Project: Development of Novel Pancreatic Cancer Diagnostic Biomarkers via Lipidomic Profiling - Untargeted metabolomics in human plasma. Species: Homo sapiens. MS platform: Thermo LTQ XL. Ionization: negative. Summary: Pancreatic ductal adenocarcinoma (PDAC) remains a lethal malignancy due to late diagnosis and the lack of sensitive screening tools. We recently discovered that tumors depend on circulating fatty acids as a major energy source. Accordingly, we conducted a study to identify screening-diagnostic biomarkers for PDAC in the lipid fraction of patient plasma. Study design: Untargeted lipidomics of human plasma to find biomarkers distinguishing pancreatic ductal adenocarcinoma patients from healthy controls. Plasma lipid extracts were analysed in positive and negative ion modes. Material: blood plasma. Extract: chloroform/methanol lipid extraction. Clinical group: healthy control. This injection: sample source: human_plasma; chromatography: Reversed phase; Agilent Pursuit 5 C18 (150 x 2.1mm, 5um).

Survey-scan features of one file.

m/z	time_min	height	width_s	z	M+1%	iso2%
209.1	1.11	4.4e5	10	-	-	-
269.1	1.11	3.6e5	3	-	-	-
220.9	1.11	2.9e5	5	-	-	-
228.9	1.14	3.9e5	9	-	-	-
170.9	1.14	5.3e5	9	-	-	-
296.9	1.14	2.5e5	4	-	-	-
103.0	1.15	2.0e6	11	-	-	-
105.0	1.15	7.1e5	12	-	-	-
238.9	1.17	6.9e5	9	-	-	-
181.0	1.19	7.0e5	7	-	-	-
306.9	1.19	3.0e5	6	-	-	-
249.0	1.20	5.9e5	7	-	-	-
269.0	1.20	3.0e5	9	-	-	-
129.0	1.20	2.3e5	4	-	-	-
113.0	1.20	3.8e6	8	-	-	-
157.0	1.24	4.1e5	8	-	-	-
89.0	1.25	6.1e5	9	-	-	-
147.0	1.25	3.5e5	5	-	-	-
210.8	1.29	2.4e5	9	-	-	-
167.0	1.29	1.9e5	4	-	-	-
94.9	1.30	7.4e5	11	-	-	-
150.9	1.31	3.8e5	14	-	-	-
367.2	1.33	8.3e5	4	-	-	-
129.1	1.33	5.7e5	6	-	-	-
244.9	1.35	1.9e5	3	-	-	-
246.9	1.35	1.6e5	3	-	-	-
197.8	1.36	6.3e5	22	-	-	-
152.9	1.36	3.9e5	13	-	-	-
199.8	1.36	3.0e5	21	-	-	-
160.8	1.37	8.2e5	21	-	-	-
162.8	1.37	7.7e5	21	-	-	-
195.8	1.37	5.0e5	22	-	-	-
164.8	1.37	2.6e5	21	-	-	-
369.2	1.40	2.3e5	9	-	-	-
154.9	1.51	1.4e5	8	-	-	-
255.8	1.60	1.7e5	11	-	-	-
257.8	1.60	1.5e5	10	-	-	-
91.0	1.61	1.3e6	5	-	-	-
410.2	1.69	2.7e6	22	1	22	-
412.2	1.69	8.6e5	16	1	21	-
